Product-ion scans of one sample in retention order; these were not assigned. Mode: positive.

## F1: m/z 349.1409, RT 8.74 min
349.1438 100
260.0969 11
231.0655 9
169.9519 9
218.9021 7
121.0990 7
347.1974 7
81.0321 6
223.0269 6
248.0426 6
257.1633 6
334.0679 6
337.2036 6
135.0441 6
279.0138 5
293.2507 5
329.1306 5
115.0779 5
125.0565 5
267.0329 4
326.9348 4
333.3096 3
126.0872 3
234.9052 3
160.0782 3
97.0999 2
270.0045 2
187.0968 2
136.9242 2

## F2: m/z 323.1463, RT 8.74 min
323.1481 100
281.0807 56
229.0851 12
299.0868 9
259.0903 8
174.0657 8
209.1592 6
265.0834 6
282.0826 5
183.0372 5
255.0623 5
271.0920 5
279.0422 5
123.0448 5
287.0591 5
311.1547 4
284.0590 4
109.1053 4
129.0680 4
280.9893 4
283.1192 4
241.0478 4
239.1066 4
96.9212 4
123.0109 4
201.0543 4
131.0052 4
169.0863 4
185.0392 4
221.0807 4
283.0814 4
159.0405 3
161.1278 3
131.0833 3
148.9693 3
239.0782 3

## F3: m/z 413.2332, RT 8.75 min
413.2354 100
173.0237 21
313.1829 17
278.0781 7
411.3166 6
314.1859 5
263.0479 4
182.9776 3
263.2052 3
123.0417 3
411.2044 3
411.2364 3
388.2238 2
144.9926 2
393.3003 2
226.8870 2
288.2534 2
121.1045 2
395.2418 2
119.0910 2
195.1399 2
225.0806 2
248.0612 2
95.0862 2
243.2125 2
121.0642 1
220.9916 1
242.0936 1
318.6648 1
153.1093 1
243.1740 1
99.0452 1
137.0524 1
182.0361 1
368.2158 1
175.0177 1

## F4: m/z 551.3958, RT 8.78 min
374.2582 100
374.7592 42
337.2032 13
375.2588 11
197.1185 9
319.1891 7
263.2384 6
149.0099 6
131.0022 5
206.1201 4
116.0686 4
440.1993 4
376.2503 4
320.1922 3
137.1309 3
95.0863 3
375.7668 3
355.2139 3
354.3962 3
337.2877 3
549.4030 2
149.1310 2
338.2867 2
158.0772 2
207.1262 2

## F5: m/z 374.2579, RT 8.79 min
374.2593 100
337.2017 19
337.2742 13
131.0024 12
338.2072 9
245.2272 8
243.1463 7
149.0135 6
357.1969 5
96.0881 5
182.9689 5
206.1247 5
346.0700 5
246.2178 4
281.1867 4
339.2086 4
263.2459 4
351.1022 4
95.0841 4
229.0837 4
189.0044 3
223.0478 3
326.1592 3
324.2341 3
121.1029 3
312.1471 3
272.0820 3
121.0653 3
137.1334 3
259.2257 3
113.0590 3
150.0171 3
154.9396 3
161.1270 3
197.1133 3
302.8174 3

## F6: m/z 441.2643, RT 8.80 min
183.0416 100
313.2742 81
441.2631 55
155.0096 25
201.0520 21
337.2034 19
314.2779 17
421.2748 9
273.0760 9
98.9844 8
127.0151 8
319.1960 7
239.2379 7
184.0443 7
95.0847 6
439.3091 5
393.2290 4
123.0405 4
338.2062 4
394.2424 4
81.0693 3
123.1159 3
439.2468 3
320.1976 3
95.0486 3
287.2201 3
105.0708 2

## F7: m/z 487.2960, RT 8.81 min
431.2366 100
86.0966 92
487.2926 76
375.1731 73
319.1111 72
263.0478 48
432.2389 39
376.1705 28
471.8356 24
148.9981 22
259.0967 17
472.3423 15
485.3336 14
87.1003 12
415.2964 10
183.0804 9
485.2569 9
245.1184 9
377.2512 8
227.1755 8
415.7988 7
339.2841 7
429.3001 7
484.4668 7
405.2342 6
187.0363 6
355.2186 6
475.3321 6
260.0982 5
199.1789 5
431.1897 5
154.1654 5
261.1042 5
334.1721 5
372.7629 5
472.8452 5

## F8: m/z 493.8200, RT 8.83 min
493.8211 100
423.2772 3
366.7364 3
310.1936 3
423.7810 2
367.2375 2
265.0842 2
479.8235 2
480.3264 2
338.2244 2
310.6934 2
222.1292 1
288.6962 1
317.2026 1
484.8191 1
315.1862 1
292.1333 1
373.7501 1
296.1309 1
394.7709 1
301.1925 1
295.6793 1
227.1255 1
451.3169 1
480.8391 1
264.1369 1
339.7211 1
226.0867 1
428.2733 1
437.2870 1
485.3187 1
268.1520 1
250.1605 1
379.7328 1
255.1511 1
164.0393 1

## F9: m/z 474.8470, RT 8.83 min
86.0965 100
251.0682 25
227.1759 23
199.1817 13
229.0951 9
284.1950 7
171.1118 6
87.0956 5
213.1626 5
340.2628 4
245.1193 4
267.2492 4
305.7337 4
453.3465 4
355.2669 4
361.7729 3
137.1362 3
281.2234 3
153.1110 3
171.0909 3
298.2421 3
317.6879 3
409.3362 3
419.3109 3
195.1347 3
418.3041 3
109.1014 3
123.1207 3
200.1804 3
397.2742 3
418.3450 3
422.3197 3
370.2904 3
271.1490 3
473.3327 3

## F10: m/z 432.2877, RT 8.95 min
151.0761 100
432.2906 67
152.0784 9
83.0857 3
155.0691 3
163.1467 2

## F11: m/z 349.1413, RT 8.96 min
349.1443 100
179.1405 10
138.0335 9
293.1324 8
125.0896 8
149.1314 7
217.0922 7
127.0697 6
283.1012 6
179.0638 6
244.1800 6
285.1712 6
272.0489 6
99.0478 6
141.1246 6
203.0317 6
304.7881 6
119.0775 6
305.8419 5
195.0596 5
304.1964 5
314.0938 5
191.0331 5
347.0785 5
238.0477 5
346.0784 5
181.0667 4
97.1012 4
215.0715 4
265.0041 3
188.9264 2

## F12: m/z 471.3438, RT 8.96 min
471.3442 100
229.0828 16
245.1155 6
469.3563 6
230.0973 5
145.0666 5
149.0941 4
149.1313 4
209.0751 4
121.0992 4
189.0721 4
345.1467 4
182.0707 4
243.1017 4
107.0836 3
217.1935 3
321.0235 3
359.3322 3
447.1264 3
95.0843 3
118.0727 3
191.1816 3
203.0263 3
269.1373 3
466.5457 3
344.1206 3
381.3181 3
386.0969 3
187.0387 3
428.7687 3
457.3281 3
468.4021 3
135.1172 3
207.1366 3
184.0818 3
185.0614 3

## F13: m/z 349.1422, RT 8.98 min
349.1437 100
233.1919 12
347.2511 11
137.1335 10
203.0338 10
119.0843 10
341.9827 9
110.1046 9
274.1169 9
228.1397 8
121.0995 7
235.0318 7
109.1003 7
123.0395 7
227.0580 7
305.2142 7
328.0789 7
85.8992 6
171.1348 6
245.2251 6
311.1396 6
225.0818 6
300.9669 6
317.2924 5
323.1863 5
335.0897 5
191.0832 4
239.2003 4
335.2611 4
347.2189 4
231.1674 4
329.1061 3

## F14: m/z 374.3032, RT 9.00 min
334.6543 100
203.1891 96
202.1567 91
85.0273 83
216.0358 78
289.7635 76
265.0837 72
140.0193 70
224.0649 70
282.0938 70
331.2700 70
157.1011 69
306.0435 69
95.0881 67
193.1760 67
173.0950 65
189.0947 65
290.9607 63
300.0991 63
356.0714 63
188.9247 61
335.1519 56
211.0226 52
254.1988 52
272.0640 52
349.0635 52
349.9750 52
197.0592 50
226.9613 48
191.1626 46
326.1854 44
314.0223 43
327.0791 43
333.1177 43
331.2227 41
337.3828 41

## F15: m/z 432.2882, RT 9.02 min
432.2913 100
151.0743 11
303.1398 6
231.0743 6
245.1601 6
256.2607 6
402.1568 6
403.2626 6
158.1019 5
313.0324 5
145.0633 5
170.9098 5
392.1924 5
187.0971 5
326.0642 5
366.0758 5
105.0339 5
209.1273 5
239.2330 5
245.1185 5
408.3529 5
389.3116 4
85.0259 4
152.0551 4
235.0003 4
263.1075 4
370.0429 4
201.1302 4
207.1444 4
297.9560 4
409.0004 4
334.1764 3
361.0803 3
247.1072 3
285.9862 3
226.9560 3

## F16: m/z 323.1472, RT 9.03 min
323.1472 100
281.0846 47
299.0892 30
282.0882 24
297.1077 24
227.0721 20
155.0842 15
321.1621 12
291.0945 11
253.0999 10
258.1452 9
95.0863 9
139.1537 8
272.0730 8
172.0503 8
163.1651 7
209.0598 7
239.1098 7
173.0618 7
229.0476 7
272.0966 7
291.0595 7
294.0750 7
295.2122 7
296.9677 7
261.1024 6
283.0876 6
155.0558 6
256.1104 6
174.0051 6
172.0978 6
203.0360 6
271.0979 6
181.0890 5
194.1307 5
239.0740 5

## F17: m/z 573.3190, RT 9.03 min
345.2416 100
243.1756 63
349.1418 36
125.0575 23
346.2503 21
347.2529 18
81.0731 16
227.1798 15
378.0819 13
269.0699 12
381.2657 12
155.0101 11
137.0590 11
175.0356 11
571.2285 11
164.0397 10
316.1464 10
326.1120 10
564.9977 10
331.0441 10
343.0257 10
81.0359 10
341.1489 10
345.0535 10
228.0201 9
163.1505 9
183.0986 9
313.0385 9
460.1728 9
553.2708 9
109.1023 9
119.0843 9
326.9533 9
465.2945 9
506.0056 9
517.7142 9

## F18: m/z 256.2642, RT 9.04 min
256.2643 100
229.0485 28
205.0493 10
217.0516 8
227.0723 6
172.0797 3
88.0734 3
213.0551 3
189.0562 3
201.0519 3
230.0593 2
226.0617 2
171.0819 2
217.0852 2
153.0709 2
253.0023 2
102.0871 2
177.0517 2
202.0258 2
85.1000 2
174.0305 1
243.0653 1
238.1919 1
95.0860 1
214.2125 1
239.1391 1
199.0723 1
243.0342 1
184.0549 1
219.8582 1
234.9988 1
147.0023 1
162.0146 1
203.1087 1
215.0663 1
190.0609 1

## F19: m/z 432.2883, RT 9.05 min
432.2906 100
234.9930 45
403.1913 34
278.1068 18
184.9847 16
123.0774 16
221.0562 16
233.1599 15
254.2258 15
337.2721 15
367.0417 15
413.3197 15
96.0894 14
394.1896 14
151.0805 14
212.9881 14
261.1689 14
399.2831 14
191.0540 13
195.9325 13
125.0568 13
229.0919 13
283.2081 13
420.6835 13
95.0820 12
146.9969 12
398.1359 12
259.1035 12
317.0604 12
361.0827 12
303.0143 12
363.2345 12
400.2485 12
387.1024 11
85.1006 11
277.0545 11

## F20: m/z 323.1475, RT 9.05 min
323.1487 100
281.0814 63
299.0989 16
259.0939 15
255.0672 13
155.0830 10
211.0730 10
183.0804 10
282.0889 8
241.0470 7
245.1223 7
281.0311 7
302.2167 7
271.1005 6
321.1620 6
241.0868 6
123.1197 6
271.1679 6
285.1739 6
217.0405 6
213.0555 5
272.1354 5
295.0779 5
311.0968 5
215.0673 5
81.0693 5
170.9888 5
187.0759 5
237.0950 5
157.0594 5
269.1231 5
137.0596 5
201.1607 5
227.1032 5
242.0545 4
300.0887 4

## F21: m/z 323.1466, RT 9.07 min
323.1493 100
281.0780 92
255.0663 20
239.0724 13
241.0468 12
282.0872 11
155.1385 11
289.1885 10
299.1137 10
321.1575 10
245.1980 9
259.0933 9
157.0648 9
294.0729 9
175.0337 9
280.1117 9
136.1187 8
299.0863 8
308.0363 8
285.0409 8
115.0518 7
243.0778 7
249.1029 7
217.0498 7
176.0448 7
219.1738 7
121.0998 7
126.9487 7
203.0323 7
187.0948 7
257.2715 7
263.0267 7
231.0912 6
253.0878 6
148.0528 6
212.0467 6

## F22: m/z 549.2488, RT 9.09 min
549.2519 100
521.2585 29
421.2397 13
405.2063 10
433.1949 9
504.2487 8
503.2391 8
419.2108 7
493.2612 7
259.0984 6
461.1829 6
252.1772 6
391.1854 5
136.9324 5
164.9616 5
448.2279 5
404.1972 5
420.2260 5
99.0452 4
507.1838 4
522.2554 4
209.0856 4
299.0575 4
93.0695 4
260.1048 4
130.1240 4
135.0765 4
255.0460 4
419.1829 4
434.2122 4
213.1813 4
275.0249 4
355.0589 4
392.2077 4
406.2111 4
163.0383 3

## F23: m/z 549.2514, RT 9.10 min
549.2514 100
503.2368 24
521.2558 20
140.0701 19
89.0588 15
461.2001 15
420.2298 13
319.2142 12
179.1053 12
423.1945 11
479.3641 11
546.3780 11
164.9643 11
509.2536 11
513.0801 11
339.2129 10
97.0643 10
226.0196 10
547.3704 10
320.2267 9
340.3155 9
435.1873 9
546.8728 9
266.0709 9
435.2434 9
176.0445 9
223.0062 9
413.2117 9
253.1386 9
305.1392 9
371.0684 9
385.1759 9
390.1810 9
420.1889 9
423.3445 9
485.2367 9

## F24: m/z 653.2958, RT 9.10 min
653.2920 100
611.2891 57
651.2827 35
583.2854 30
607.2582 29
523.2753 26
580.2652 22
465.2220 21
327.1491 21
651.4223 19
592.2877 19
579.2596 17
373.1438 16
591.2750 15
650.3404 15
311.1464 15
610.3088 15
544.1316 15
625.3104 15
107.0871 14
433.1225 14
479.1732 13
465.1204 12
489.1927 12
492.2029 12
511.2574 12
613.2957 12
478.2075 12
551.2742 12
537.7001 12
336.0871 11
534.2578 11
431.1527 11
609.2727 11
619.3416 11
82.9449 11

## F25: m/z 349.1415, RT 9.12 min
349.1435 100
89.0060 15
259.0506 11
137.0950 10
123.0432 9
243.1276 9
116.0909 8
292.1612 7
179.0660 7
191.0307 7
319.0577 7
329.1364 7
124.1190 6
271.0047 6
320.8985 6
241.0135 6
277.1274 5
316.1799 5
157.0626 5
281.0717 5
249.1059 5
327.1653 4
279.1177 4
311.1565 4

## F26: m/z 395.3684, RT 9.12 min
395.3699 100
229.0856 18
255.2119 14
331.0510 12
147.1144 11
96.0923 9
289.2739 9
149.1334 8
269.0893 8
81.0715 8
159.1211 7
393.2266 7
91.0268 7
153.0533 7
145.1019 7
179.1852 7
331.1836 7
381.1268 6
147.1438 6
262.2433 6
281.0869 6
239.2332 6
133.1013 6
171.1216 6
376.2096 6
119.0850 6
198.0637 6
348.0996 6
96.0415 5
149.0608 5
210.0826 5
237.0256 5
315.2293 5
378.3100 5
386.1378 5
162.0982 5

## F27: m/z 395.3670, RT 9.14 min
395.3672 100
159.1158 22
133.1018 17
349.0514 17
81.0680 16
293.1882 11
135.1153 11
377.1040 11
317.1830 9
143.0860 8
227.1791 8
272.0658 8
393.2231 8
263.0644 8
272.0324 8
85.1013 8
115.0551 8
257.2333 8
91.0546 7
217.1958 7
123.0465 7
161.0975 7
166.0508 7
193.1232 7
277.1773 7
173.1315 7
303.0100 7
95.0837 7
257.0688 7
155.0823 7
157.1057 6
161.1309 6
166.1700 6
175.1519 6
372.7124 6
97.0989 6

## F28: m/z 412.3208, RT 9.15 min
412.3239 100
121.0649 92
152.1077 48
410.3062 21
122.0686 10
121.0990 9
119.0869 9
93.0722 8
311.1853 8
220.1349 7
290.2101 7
147.1149 7
145.1018 6
177.1606 6
243.0571 6
243.2176 6
317.2254 6
390.7186 6
314.2159 6
137.1341 6
386.7369 6
153.1152 5
313.0496 5
168.1066 5
361.1085 5
83.0884 5
368.1569 5
113.0947 5
217.1461 5
218.0421 5
269.0912 4
291.7944 4
94.0707 4
97.1008 4
241.1864 4
375.2986 4

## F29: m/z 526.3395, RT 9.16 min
526.3395 100
281.0779 88
265.0850 60
266.0790 39
229.0837 37
267.1200 19
282.0815 17
414.1773 16
299.0876 16
188.1050 12
316.2213 11
267.9958 11
268.1015 11
512.3299 11
395.3528 11
523.3221 11
144.0791 10
95.0828 10
266.1251 10
489.2130 10
230.0869 10
505.3328 10
295.0947 9
357.6678 9
477.2435 9
111.0774 9
387.2528 9
450.3732 9
461.3829 9
141.0203 9
177.0822 9
254.1132 9
433.3288 9
135.1170 8
208.0714 8
524.3441 8

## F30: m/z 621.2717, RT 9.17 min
621.2714 100
446.2081 12
432.1990 12
547.2383 11
520.2493 10
521.2530 9
519.2369 9
433.1988 9
593.2769 8
419.2177 8
448.2235 8
447.2108 7
475.2157 7
522.2590 7
503.2416 7
405.2091 6
461.1979 6
474.2003 5
460.2238 5
445.2042 5
430.1718 5
417.1664 5
391.1830 5
549.2468 5
593.2381 5
405.1281 4
434.2126 4
533.2361 4
548.2347 4
403.1855 4
396.0660 4
324.2089 4
505.2174 4
387.1602 4
435.2081 3
433.2516 3

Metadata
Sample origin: Citrus sinensis
Acquired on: maXis 4G
Preparation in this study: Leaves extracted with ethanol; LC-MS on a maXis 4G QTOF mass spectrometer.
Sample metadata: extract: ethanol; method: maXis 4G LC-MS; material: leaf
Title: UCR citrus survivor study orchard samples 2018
